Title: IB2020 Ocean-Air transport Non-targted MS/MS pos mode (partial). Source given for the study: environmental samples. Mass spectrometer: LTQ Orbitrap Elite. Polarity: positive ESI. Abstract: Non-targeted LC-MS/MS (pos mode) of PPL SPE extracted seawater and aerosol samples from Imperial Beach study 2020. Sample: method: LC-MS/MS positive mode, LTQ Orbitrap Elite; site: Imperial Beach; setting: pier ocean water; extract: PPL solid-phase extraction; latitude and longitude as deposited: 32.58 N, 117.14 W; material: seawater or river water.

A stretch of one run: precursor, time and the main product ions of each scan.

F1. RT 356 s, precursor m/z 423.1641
|| m/z || Intensität ||
|| 423.1595 || 100 ||
|| 405.1492 || 7 ||
|| 391.1360 || 7 ||
|| 363.1442 || 5 ||
|| 345.1680 || 5 ||
|| 345.1313 || 6 ||
|| 331.1178 || 4 ||
|| 327.1212 || 4 ||
|| 317.1364 || 4 ||
|| 285.1120 || 4 ||

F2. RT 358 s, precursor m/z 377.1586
|| m/z || Intensität ||
|| 377.1553 || 100 ||
|| 359.1847 || 8 ||
|| 359.1469 || 12 ||
|| 345.1325 || 9 ||
|| 331.1535 || 8 ||
|| 317.1385 || 10 ||
|| 299.1627 || 7 ||
|| 299.1267 || 11 ||
|| 271.1315 || 9 ||
|| 257.1161 || 7 ||

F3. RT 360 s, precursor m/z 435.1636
|| m/z || Intensität ||
|| 417.1931 || 64 ||
|| 417.1455 || 46 ||
|| 403.1333 || 100 ||
|| 391.1712 || 72 ||
|| 375.1451 || 68 ||
|| 357.1659 || 46 ||
|| 357.1317 || 51 ||
|| 329.1377 || 56 ||
|| 167.0023 || 59 ||
|| 110.0956 || 55 ||

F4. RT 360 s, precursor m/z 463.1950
|| m/z || Intensität ||
|| 445.1851 || 82 ||
|| 445.1423 || 50 ||
|| 431.1769 || 74 ||
|| 431.1228 || 97 ||
|| 419.1602 || 100 ||
|| 407.2964 || 74 ||
|| 403.1745 || 55 ||
|| 385.1659 || 61 ||
|| 343.1537 || 53 ||
|| 339.1595 || 60 ||

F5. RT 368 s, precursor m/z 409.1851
|| m/z || Intensität ||
|| 409.1814 || 100 ||
|| 391.1701 || 14 ||
|| 377.1143 || 14 ||
|| 365.1540 || 17 ||
|| 349.1247 || 13 ||
|| 331.1528 || 13 ||
|| 313.1414 || 10 ||
|| 285.1488 || 10 ||
|| 271.1336 || 9 ||
|| 261.1090 || 9 ||

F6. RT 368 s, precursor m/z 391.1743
|| m/z || Intensität ||
|| 391.1708 || 100 ||
|| 373.1627 || 13 ||
|| 359.1490 || 10 ||
|| 347.1446 || 8 ||
|| 345.1689 || 8 ||
|| 331.1531 || 12 ||
|| 331.1167 || 7 ||
|| 313.1419 || 10 ||
|| 285.1460 || 9 ||
|| 253.1208 || 6 ||

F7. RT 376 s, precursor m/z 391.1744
|| m/z || Intensität ||
|| 391.1702 || 100 ||
|| 373.1620 || 7 ||
|| 359.1479 || 7 ||
|| 345.1678 || 7 ||
|| 331.1530 || 9 ||
|| 331.1158 || 5 ||
|| 313.1410 || 8 ||
|| 285.1473 || 6 ||
|| 271.1319 || 6 ||
|| 237.1594 || 6 ||

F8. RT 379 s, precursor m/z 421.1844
|| m/z || Intensität ||
|| 421.1868 || 100 ||
|| 403.1725 || 10 ||
|| 389.1596 || 11 ||
|| 389.1158 || 7 ||
|| 377.1566 || 6 ||
|| 361.1660 || 8 ||
|| 361.1254 || 6 ||
|| 343.1540 || 11 ||
|| 329.1382 || 6 ||
|| 315.1590 || 6 ||

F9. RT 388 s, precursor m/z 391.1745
|| m/z || Intensität ||
|| 391.1696 || 100 ||
|| 373.1627 || 10 ||
|| 359.1497 || 8 ||
|| 345.1685 || 7 ||
|| 331.1526 || 9 ||
|| 313.1425 || 10 ||
|| 285.1469 || 7 ||
|| 257.0981 || 8 ||
|| 256.0966 || 8 ||
|| 253.1225 || 5 ||

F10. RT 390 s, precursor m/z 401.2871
|| m/z || Intensität ||
|| 401.2828 || 100 ||
|| 383.1854 || 10 ||
|| 369.1320 || 8 ||
|| 355.1895 || 10 ||
|| 341.1732 || 9 ||
|| 341.1367 || 8 ||
|| 327.1590 || 8 ||
|| 323.1272 || 9 ||
|| 295.1632 || 7 ||
|| 295.1355 || 8 ||

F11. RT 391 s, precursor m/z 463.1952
|| m/z || Intensität ||
|| 463.1996 || 100 ||
|| 445.1825 || 6 ||
|| 431.1702 || 6 ||
|| 419.2032 || 3 ||
|| 419.1583 || 4 ||
|| 403.1790 || 4 ||
|| 385.1632 || 4 ||
|| 357.1682 || 4 ||
|| 343.1544 || 4 ||
|| 283.1325 || 4 ||

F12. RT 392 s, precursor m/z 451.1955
|| m/z || Intensität ||
|| 433.1843 || 92 ||
|| 419.1748 || 89 ||
|| 419.1218 || 81 ||
|| 407.1623 || 100 ||
|| 373.1652 || 57 ||
|| 359.1499 || 54 ||
|| 341.1370 || 64 ||
|| 317.1372 || 52 ||
|| 313.1430 || 54 ||
|| 299.1273 || 54 ||

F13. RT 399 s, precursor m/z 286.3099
|| m/z || Intensität ||
|| 286.3090 || 100 ||
|| 283.0542 || 1 ||
|| 250.1108 || 7 ||
|| 248.0954 || 3 ||
|| 240.1442 || 1 ||
|| 231.0697 || 1 ||
|| 226.1248 || 1 ||
|| 194.0485 || 2 ||
|| 182.0488 || 2 ||
|| 86.0959 || 1 ||

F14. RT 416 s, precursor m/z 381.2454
|| m/z || Intensität ||
|| 381.2473 || 100 ||
|| 349.1273 || 15 ||
|| 331.1538 || 9 ||
|| 321.1328 || 9 ||
|| 303.1590 || 10 ||
|| 289.1049 || 8 ||
|| 275.1255 || 8 ||
|| 271.1312 || 9 ||
|| 177.1265 || 13 ||
|| 121.1007 || 9 ||

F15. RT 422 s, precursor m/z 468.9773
|| m/z || Intensität ||
|| 468.9757 || 100 ||
|| 342.0717 || 1 ||
|| 326.9503 || 1 ||
|| 324.0613 || 1 ||
|| 300.9708 || 1 ||
|| 186.0151 || 2 ||
|| 175.0745 || 5 ||
|| 174.0668 || 11 ||
|| 169.0125 || 5 ||

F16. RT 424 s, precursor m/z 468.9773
|| m/z || Intensität ||
|| 468.9759 || 100 ||
|| 342.0717 || 1 ||
|| 326.9494 || 1 ||
|| 324.0617 || 1 ||
|| 300.9701 || 1 ||
|| 186.0153 || 2 ||
|| 175.0745 || 5 ||
|| 174.0668 || 11 ||
|| 169.0125 || 5 ||

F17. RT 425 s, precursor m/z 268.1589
|| m/z || Intensität ||
|| 268.1580 || 100 ||
|| 208.0787 || 2 ||
|| 128.0022 || 8 ||
|| 92.0255 || 50 ||
|| 85.1006 || 4 ||
|| 71.0850 || 2 ||
|| 57.0694 || 2 ||

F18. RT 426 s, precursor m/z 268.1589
|| m/z || Intensität ||
|| 268.1581 || 100 ||
|| 253.0992 || 1 ||
|| 244.0283 || 1 ||
|| 236.1293 || 1 ||
|| 208.0793 || 1 ||
|| 128.0022 || 8 ||
|| 92.0256 || 52 ||
|| 85.1006 || 4 ||
|| 71.0850 || 3 ||
|| 57.0694 || 2 ||

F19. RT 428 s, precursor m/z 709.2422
|| m/z || Intensität ||
|| 709.2385 || 100 ||
|| 678.2112 || 2 ||
|| 677.2083 || 1 ||
|| 650.2200 || 2 ||
|| 636.2082 || 3 ||
|| 550.1710 || 7 ||
|| 549.1666 || 11 ||
|| 505.1735 || 2 ||
|| 491.1250 || 2 ||
|| 156.1017 || 2 ||

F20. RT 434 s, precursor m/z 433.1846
|| m/z || Intensität ||
|| 433.1799 || 100 ||
|| 415.1663 || 3 ||
|| 401.1563 || 5 ||
|| 389.1938 || 4 ||
|| 373.1618 || 4 ||
|| 355.1886 || 4 ||
|| 355.1522 || 5 ||
|| 341.1357 || 3 ||
|| 327.1567 || 3 ||
|| 295.1334 || 3 ||

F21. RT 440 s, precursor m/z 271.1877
|| m/z || Intensität ||
|| 271.1878 || 100 ||
|| 253.1582 || 1 ||
|| 253.1215 || 1 ||
|| 243.1356 || 2 ||
|| 240.2310 || 4 ||
|| 229.1212 || 1 ||
|| 225.1275 || 1 ||
|| 211.1479 || 2 ||
|| 211.1111 || 3 ||
|| 211.0746 || 1 ||

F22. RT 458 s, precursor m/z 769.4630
|| m/z || Intensität ||
|| 769.4608 || 100 ||
|| 751.4365 || 6 ||
|| 711.6582 || 2 ||
|| 709.4395 || 50 ||
|| 691.4333 || 12 ||
|| 687.0912 || 2 ||
|| 528.2218 || 2 ||
|| 419.0777 || 2 ||
|| 240.9143 || 2 ||
|| 99.9965 || 2 ||

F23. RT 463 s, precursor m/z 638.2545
|| m/z || Intensität ||
|| 510.3407 || 100 ||
|| 492.3305 || 26 ||
|| 410.9323 || 1 ||
|| 388.2097 || 2 ||
|| 320.8668 || 2 ||
|| 236.1486 || 6 ||
|| 192.0294 || 2 ||
|| 184.0727 || 46 ||
|| 144.1015 || 2 ||
|| 104.1069 || 2 ||

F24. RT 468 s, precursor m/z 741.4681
|| m/z || Intensität ||
|| 741.4650 || 100 ||
|| 681.4492 || 14 ||
|| 315.5715 || 3 ||
|| 187.4766 || 4 ||
|| 166.4911 || 3 ||
|| 124.0509 || 3 ||
|| 107.5982 || 3 ||

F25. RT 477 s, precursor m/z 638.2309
|| m/z || Intensität ||
|| 638.2351 || 4 ||
|| 510.3410 || 24 ||
|| 492.3315 || 11 ||
|| 474.3168 || 2 ||
|| 258.1097 || 2 ||
|| 236.1483 || 14 ||
|| 184.0726 || 100 ||
|| 124.9990 || 1 ||
|| 104.1064 || 24 ||
|| 86.0957 || 4 ||

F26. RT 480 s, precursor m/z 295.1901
|| m/z || Intensität ||
|| 295.1919 || 100 ||
|| 277.1790 || 26 ||
|| 267.1373 || 8 ||
|| 253.1243 || 7 ||
|| 239.1264 || 48 ||
|| 235.1318 || 9 ||
|| 235.1109 || 7 ||
|| 221.1166 || 20 ||
|| 193.1215 || 9 ||
|| 179.1064 || 7 ||

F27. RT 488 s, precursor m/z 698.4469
|| m/z || Intensität ||
|| 698.4462 || 100 ||
|| 643.2055 || 10 ||
|| 626.4797 || 7 ||
|| 536.3930 || 53 ||
|| 518.3801 || 24 ||
|| 412.2862 || 7 ||
|| 401.3079 || 7 ||
|| 351.2626 || 7 ||
|| 184.0728 || 24 ||
|| 133.8379 || 8 ||

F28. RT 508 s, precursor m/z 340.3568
|| m/z || Intensität ||
|| 340.3559 || 100 ||
|| 322.2476 || 1 ||
|| 304.2896 || 1 ||
|| 302.2832 || 15 ||
|| 248.1941 || 2 ||
|| 210.2209 || 1 ||
|| 91.0537 || 1 ||

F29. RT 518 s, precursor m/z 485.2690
|| m/z || Intensität ||
|| 405.2386 || 5 ||
|| 286.2447 || 26 ||
|| 285.2413 || 100 ||
|| 213.0514 || 9 ||
|| 211.2047 || 2 ||
|| 201.0338 || 4 ||
|| 195.0409 || 2 ||
|| 177.0303 || 3 ||
|| 139.0149 || 24 ||
|| 121.0677 || 2 ||

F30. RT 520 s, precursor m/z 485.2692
|| m/z || Intensität ||
|| 485.2652 || 10 ||
|| 405.2385 || 5 ||
|| 285.2413 || 100 ||
|| 213.0514 || 9 ||
|| 211.2046 || 2 ||
|| 201.0337 || 3 ||
|| 195.0410 || 2 ||
|| 177.0304 || 2 ||
|| 139.0148 || 21 ||
|| 95.0851 || 2 ||

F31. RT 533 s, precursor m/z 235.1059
|| m/z || Intensität ||
|| 235.1055 || 100 ||
|| 152.0418 || 3 ||
|| 151.0386 || 50 ||
|| 111.0532 || 20 ||

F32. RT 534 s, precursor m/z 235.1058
|| m/z || Intensität ||
|| 235.1054 || 100 ||
|| 152.0417 || 2 ||
|| 151.0385 || 46 ||
|| 111.0531 || 17 ||

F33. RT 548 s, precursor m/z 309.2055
|| m/z || Intensität ||
|| 309.2066 || 50 ||
|| 291.1946 || 31 ||
|| 253.1426 || 100 ||
|| 235.1671 || 10 ||
|| 235.1321 || 27 ||
|| 221.1164 || 10 ||
|| 193.1216 || 11 ||
|| 179.1060 || 15 ||
|| 161.0956 || 10 ||
|| 57.0687 || 7 ||

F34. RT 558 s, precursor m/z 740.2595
|| m/z || Intensität ||
|| 612.3453 || 5 ||
|| 578.3950 || 7 ||
|| 577.3879 || 22 ||
|| 576.3821 || 49 ||
|| 575.3748 || 71 ||
|| 574.3715 || 100 ||
|| 440.2628 || 4 ||
|| 400.2317 || 6 ||
|| 320.1697 || 4 ||
|| 190.1069 || 4 ||

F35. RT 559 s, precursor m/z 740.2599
|| m/z || Intensität ||
|| 612.3466 || 4 ||
|| 578.3928 || 7 ||
|| 577.3889 || 13 ||
|| 576.3820 || 51 ||
|| 575.3741 || 41 ||
|| 574.3711 || 100 ||
|| 400.2309 || 5 ||
|| 320.1688 || 4 ||
|| 190.1060 || 4 ||
|| 132.1014 || 4 ||

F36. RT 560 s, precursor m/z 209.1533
|| m/z || Intensität ||
|| 209.1525 || 100 ||
|| 181.0998 || 1 ||

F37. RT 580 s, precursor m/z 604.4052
|| m/z || Intensität ||
|| 604.4031 || 100 ||
|| 572.4130 || 27 ||
|| 487.3824 || 2 ||
|| 486.3768 || 19 ||
|| 470.2803 || 4 ||
|| 413.2884 || 8 ||
|| 348.1650 || 1 ||
|| 184.0723 || 3 ||
|| 160.0969 || 2 ||
|| 72.0808 || 1 ||

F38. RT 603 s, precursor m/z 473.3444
|| m/z || Intensität ||
|| 473.3417 || 100 ||
|| 473.2843 || 17 ||

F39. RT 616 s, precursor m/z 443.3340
|| m/z || Intensität ||
|| 443.3384 || 100 ||
|| 425.3030 || 1 ||
|| 159.1169 || 1 ||
|| 133.1012 || 1 ||
|| 125.0952 || 1 ||
|| 109.1004 || 1 ||
|| 97.1003 || 1 ||
|| 95.0856 || 1 ||
|| 83.0856 || 1 ||

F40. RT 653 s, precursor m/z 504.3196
|| m/z || Intensität ||
|| 504.3271 || 100 ||
|| 445.2363 || 14 ||
|| 273.1241 || 12 ||
|| 260.9473 || 11 ||
|| 210.8857 || 11 ||
|| 155.0824 || 12 ||
|| 124.9678 || 11 ||
|| 109.0999 || 18 ||
|| 108.0246 || 12 ||
|| 95.0847 || 11 ||

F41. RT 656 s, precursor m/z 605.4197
|| m/z || Intensität ||
|| 574.2508 || 10 ||
|| 573.2476 || 22 ||
|| 547.2591 || 6 ||
|| 546.2559 || 46 ||
|| 545.2528 || 100 ||
|| 514.2308 || 2 ||
|| 513.2263 || 2 ||
|| 485.2325 || 2 ||
|| 460.2195 || 2 ||
|| 459.2162 || 5 ||

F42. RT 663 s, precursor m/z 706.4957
|| m/z || Intensität ||
|| 663.4409 || 3 ||
|| 607.3880 || 26 ||
|| 579.3455 || 3 ||
|| 551.3243 || 90 ||
|| 495.2622 || 100 ||
|| 454.2162 || 4 ||
|| 453.2134 || 5 ||
|| 439.2011 || 9 ||
|| 327.0744 || 5 ||
|| 184.0720 || 2 ||

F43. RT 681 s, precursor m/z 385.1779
|| m/z || Intensität ||
|| 385.2901 || 27 ||
|| 385.1781 || 100 ||
|| 385.1416 || 13 ||
|| 384.3263 || 1 ||
|| 384.1333 || 1 ||
|| 383.9969 || 1 ||

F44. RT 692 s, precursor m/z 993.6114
|| m/z || Intensität ||
|| 993.6111 || 100 ||
|| 927.0794 || 8 ||
|| 905.0375 || 7 ||
|| 785.0147 || 8 ||
|| 771.4049 || 7 ||
|| 535.3162 || 15 ||
|| 481.2692 || 20 ||
|| 382.1858 || 7 ||
|| 286.7277 || 7 ||
|| 184.9746 || 7 ||

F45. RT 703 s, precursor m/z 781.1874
|| m/z || Intensität ||
|| 781.1851 || 100 ||
|| 695.5005 || 3 ||
|| 573.7924 || 2 ||
|| 292.3312 || 2 ||
|| 260.2297 || 2 ||
|| 254.0456 || 2 ||
|| 218.1750 || 2 ||
|| 153.1164 || 3 ||
|| 101.9360 || 2 ||
|| 72.0895 || 2 ||

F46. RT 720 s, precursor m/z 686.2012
|| m/z || Intensität ||
|| 361.0248 || 100 ||
|| 360.0275 || 52 ||
|| 359.0269 || 83 ||
|| 357.0668 || 30 ||
|| 355.0687 || 26 ||
|| 299.0606 || 19 ||
|| 239.0940 || 50 ||
|| 225.0423 || 25 ||
|| 167.0547 || 36 ||
|| 91.0568 || 43 ||

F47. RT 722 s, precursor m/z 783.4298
|| m/z || Intensität ||
|| 783.4247 || 47 ||
|| 556.2216 || 16 ||
|| 555.2180 || 100 ||
|| 453.2782 || 2 ||
|| 329.0255 || 5 ||
|| 307.2213 || 1 ||
|| 288.9958 || 3 ||
|| 273.1787 || 9 ||
|| 270.9846 || 9 ||
|| 230.9911 || 2 ||

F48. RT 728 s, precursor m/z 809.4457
|| m/z || Intensität ||
|| 809.4402 || 70 ||
|| 582.2291 || 2 ||
|| 581.2339 || 52 ||
|| 556.2234 || 2 ||
|| 555.2182 || 100 ||
|| 329.0260 || 7 ||
|| 299.1935 || 7 ||
|| 273.1786 || 6 ||
|| 270.9842 || 14 ||
|| 73.0814 || 2 ||

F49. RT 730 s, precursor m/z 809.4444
|| m/z || Intensität ||
|| 809.4402 || 86 ||
|| 724.7715 || 2 ||
|| 600.4899 || 2 ||
|| 581.2340 || 60 ||
|| 555.2184 || 100 ||
|| 441.1143 || 2 ||
|| 329.0265 || 8 ||
|| 299.1957 || 9 ||
|| 273.1790 || 6 ||
|| 270.9848 || 18 ||

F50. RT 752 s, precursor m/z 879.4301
|| m/z || Intensität ||
|| 879.4250 || 31 ||
|| 603.2180 || 100 ||
|| 516.9254 || 1 ||
|| 501.2747 || 3 ||
|| 355.2210 || 2 ||
|| 329.0263 || 9 ||
|| 321.1794 || 17 ||
|| 288.9968 || 2 ||
|| 270.9841 || 15 ||
|| 81.9066 || 2 ||

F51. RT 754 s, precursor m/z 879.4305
|| m/z || Intensität ||
|| 879.4241 || 37 ||
|| 603.2176 || 100 ||
|| 577.2047 || 8 ||
|| 566.2806 || 2 ||
|| 501.2795 || 4 ||
|| 329.0260 || 9 ||
|| 321.1791 || 18 ||
|| 288.9984 || 3 ||
|| 270.9852 || 15 ||
|| 73.1060 || 3 ||

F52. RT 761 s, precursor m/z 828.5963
|| m/z || Intensität ||
|| 828.5924 || 100 ||
|| 821.7373 || 1 ||
|| 666.5364 || 2 ||
|| 648.5291 || 1 ||
|| 522.2998 || 2 ||
|| 494.3090 || 5 ||
|| 468.3479 || 1 ||
|| 401.3201 || 2 ||
|| 400.3167 || 14 ||
|| 55.0754 || 1 ||

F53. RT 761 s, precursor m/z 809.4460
|| m/z || Intensität ||
|| 809.4420 || 83 ||
|| 581.2338 || 83 ||
|| 555.2184 || 100 ||
|| 401.6528 || 3 ||
|| 329.0263 || 7 ||
|| 299.1963 || 12 ||
|| 288.9957 || 5 ||
|| 273.1780 || 9 ||
|| 270.9843 || 16 ||
|| 110.9128 || 3 ||

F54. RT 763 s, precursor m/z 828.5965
|| m/z || Intensität ||
|| 828.5925 || 100 ||
|| 795.1155 || 2 ||
|| 648.5133 || 2 ||
|| 494.3068 || 7 ||
|| 400.3184 || 15 ||
|| 298.1198 || 2 ||
|| 284.3221 || 2 ||
|| 152.0235 || 2 ||
|| 152.0048 || 2 ||
|| 119.8927 || 2 ||

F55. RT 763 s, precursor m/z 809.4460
|| m/z || Intensität ||
|| 809.4399 || 99 ||
|| 581.2341 || 86 ||
|| 555.2187 || 100 ||
|| 555.1389 || 4 ||
|| 329.0260 || 13 ||
|| 299.1967 || 10 ||
|| 288.9962 || 5 ||
|| 286.1876 || 4 ||
|| 273.1809 || 7 ||
|| 270.9848 || 19 ||

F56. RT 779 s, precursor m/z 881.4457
|| m/z || Intensität ||
|| 881.4409 || 68 ||
|| 606.2398 || 8 ||
|| 605.2336 || 74 ||
|| 604.2224 || 11 ||
|| 603.2181 || 100 ||
|| 329.0265 || 19 ||
|| 323.1949 || 19 ||
|| 321.1789 || 16 ||
|| 288.9948 || 5 ||
|| 270.9848 || 30 ||

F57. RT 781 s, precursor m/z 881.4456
|| m/z || Intensität ||
|| 881.4425 || 54 ||
|| 606.2371 || 20 ||
|| 605.2346 || 73 ||
|| 604.2223 || 24 ||
|| 603.2188 || 100 ||
|| 329.0267 || 21 ||
|| 323.1946 || 19 ||
|| 321.1792 || 17 ||
|| 288.9956 || 6 ||
|| 270.9850 || 33 ||

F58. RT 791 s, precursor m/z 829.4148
|| m/z || Intensität ||
|| 829.4113 || 28 ||
|| 601.2013 || 14 ||
|| 555.2189 || 100 ||
|| 533.2331 || 1 ||
|| 531.3585 || 2 ||
|| 329.0264 || 16 ||
|| 319.1635 || 15 ||
|| 288.9949 || 2 ||
|| 273.1791 || 4 ||
|| 270.9855 || 11 ||

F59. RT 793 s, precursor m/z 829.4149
|| m/z || Intensität ||
|| 829.4108 || 27 ||
|| 601.2039 || 16 ||
|| 555.2190 || 100 ||
|| 453.2769 || 3 ||
|| 329.0264 || 14 ||
|| 319.1638 || 12 ||
|| 294.1382 || 2 ||
|| 288.9957 || 3 ||
|| 273.1786 || 4 ||
|| 270.9857 || 10 ||

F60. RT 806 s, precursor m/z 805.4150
|| m/z || Intensität ||
|| 805.4120 || 76 ||
|| 577.2027 || 81 ||
|| 557.4158 || 5 ||
|| 555.2183 || 100 ||
|| 525.2975 || 12 ||
|| 329.0257 || 8 ||
|| 295.1639 || 9 ||
|| 273.1789 || 10 ||
|| 270.9838 || 22 ||
|| 183.9264 || 5 ||

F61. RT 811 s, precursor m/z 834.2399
|| m/z || Intensität ||
|| 361.0256 || 28 ||
|| 359.0272 || 42 ||
|| 357.0671 || 49 ||
|| 356.0696 || 37 ||
|| 355.0692 || 83 ||
|| 301.0587 || 40 ||
|| 300.0616 || 35 ||
|| 299.0610 || 100 ||
|| 239.0944 || 72 ||
|| 167.0550 || 58 ||

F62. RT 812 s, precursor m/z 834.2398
|| m/z || Intensität ||
|| 361.0244 || 27 ||
|| 359.0277 || 41 ||
|| 357.0663 || 57 ||
|| 356.0692 || 33 ||
|| 355.0687 || 80 ||
|| 301.0584 || 42 ||
|| 300.0616 || 38 ||
|| 299.0608 || 100 ||
|| 239.0941 || 90 ||
|| 167.0549 || 58 ||

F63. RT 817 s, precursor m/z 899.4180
|| m/z || Intensität ||
|| 831.4282 || 100 ||
|| 603.2181 || 44 ||
|| 555.2191 || 52 ||
|| 525.1962 || 4 ||
|| 345.0209 || 11 ||
|| 296.1351 || 4 ||
|| 273.1782 || 7 ||
|| 270.9849 || 13 ||
|| 148.1246 || 5 ||
|| 115.8973 || 4 ||

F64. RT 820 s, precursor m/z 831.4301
|| m/z || Intensität ||
|| 831.4265 || 61 ||
|| 604.2219 || 32 ||
|| 603.2186 || 62 ||
|| 557.2171 || 4 ||
|| 556.2218 || 38 ||
|| 555.2186 || 100 ||
|| 329.0262 || 12 ||
|| 321.1787 || 14 ||
|| 273.1787 || 11 ||
|| 270.9850 || 26 ||

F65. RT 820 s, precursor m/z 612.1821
|| m/z || Intensität ||
|| 357.0665 || 100 ||
|| 356.0698 || 35 ||
|| 355.0686 || 53 ||
|| 301.0580 || 36 ||
|| 299.0602 || 34 ||
|| 285.0081 || 21 ||
|| 241.0909 || 27 ||
|| 239.0942 || 59 ||
|| 167.0551 || 26 ||
|| 91.0569 || 33 ||

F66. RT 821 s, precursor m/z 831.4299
|| m/z || Intensität ||
|| 831.4262 || 67 ||
|| 604.2222 || 21 ||
|| 603.2183 || 63 ||
|| 556.2219 || 25 ||
|| 555.2186 || 100 ||
|| 329.0262 || 12 ||
|| 321.1789 || 13 ||
|| 288.9953 || 4 ||
|| 273.1788 || 10 ||
|| 270.9849 || 23 ||

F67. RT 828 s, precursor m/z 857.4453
|| m/z || Intensität ||
|| 857.4434 || 44 ||
|| 629.2331 || 23 ||
|| 603.2170 || 3 ||
|| 581.2332 || 4 ||
|| 556.2229 || 2 ||
|| 555.2189 || 100 ||
|| 347.1952 || 10 ||
|| 329.0263 || 9 ||
|| 273.1801 || 5 ||
|| 270.9847 || 14 ||

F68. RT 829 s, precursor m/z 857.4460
|| m/z || Intensität ||
|| 857.4424 || 49 ||
|| 629.2342 || 23 ||
|| 603.2154 || 2 ||
|| 581.2321 || 4 ||
|| 555.2188 || 100 ||
|| 347.1943 || 9 ||
|| 329.0267 || 8 ||
|| 288.9964 || 2 ||
|| 273.1791 || 5 ||
|| 270.9847 || 12 ||

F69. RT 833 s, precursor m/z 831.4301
|| m/z || Intensität ||
|| 831.4278 || 73 ||
|| 603.2189 || 64 ||
|| 583.2498 || 4 ||
|| 556.2227 || 4 ||
|| 555.2192 || 100 ||
|| 329.0279 || 10 ||
|| 321.1793 || 10 ||
|| 288.9970 || 4 ||
|| 273.1796 || 8 ||
|| 270.9854 || 18 ||

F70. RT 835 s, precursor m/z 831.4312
|| m/z || Intensität ||
|| 831.4268 || 72 ||
|| 603.2189 || 69 ||
|| 583.2449 || 5 ||
|| 555.2194 || 100 ||
|| 329.0262 || 12 ||
|| 321.1780 || 11 ||
|| 288.9962 || 3 ||
|| 285.2425 || 3 ||
|| 273.1792 || 9 ||
|| 270.9844 || 20 ||

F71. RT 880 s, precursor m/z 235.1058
|| m/z || Intensität ||
|| 235.1050 || 100 ||
|| 217.1212 || 4 ||
|| 207.1010 || 3 ||
|| 207.0535 || 3 ||
|| 189.1262 || 3 ||
|| 189.0907 || 3 ||
|| 175.1108 || 5 ||
|| 175.0746 || 3 ||
|| 151.0383 || 47 ||
|| 111.0531 || 16 ||

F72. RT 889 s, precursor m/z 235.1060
|| m/z || Intensität ||
|| 235.1044 || 100 ||
|| 217.1204 || 5 ||
|| 217.0847 || 3 ||
|| 207.0534 || 4 ||
|| 189.0908 || 4 ||
|| 179.1050 || 3 ||
|| 175.1112 || 5 ||
|| 175.0751 || 4 ||
|| 151.0384 || 49 ||
|| 111.0531 || 16 ||

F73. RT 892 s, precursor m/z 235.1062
|| m/z || Intensität ||
|| 235.1048 || 100 ||
|| 217.1203 || 4 ||
|| 217.0846 || 3 ||
|| 207.0527 || 3 ||
|| 189.1265 || 3 ||
|| 189.0900 || 3 ||
|| 175.1110 || 4 ||
|| 175.0742 || 4 ||
|| 151.0384 || 45 ||
|| 111.0532 || 15 ||

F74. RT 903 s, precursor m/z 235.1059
|| m/z || Intensität ||
|| 235.1055 || 100 ||
|| 217.1199 || 4 ||
|| 217.0825 || 3 ||
|| 189.1267 || 3 ||
|| 189.0906 || 3 ||
|| 179.1067 || 3 ||
|| 175.1109 || 3 ||
|| 175.0752 || 4 ||
|| 151.0383 || 48 ||
|| 111.0530 || 17 ||

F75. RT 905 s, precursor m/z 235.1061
|| m/z || Intensität ||
|| 235.1051 || 100 ||
|| 217.1218 || 4 ||
|| 217.0850 || 4 ||
|| 207.1004 || 3 ||
|| 189.1267 || 3 ||
|| 189.0904 || 3 ||
|| 175.1113 || 4 ||
|| 175.0743 || 3 ||
|| 151.0383 || 47 ||
|| 111.0530 || 17 ||
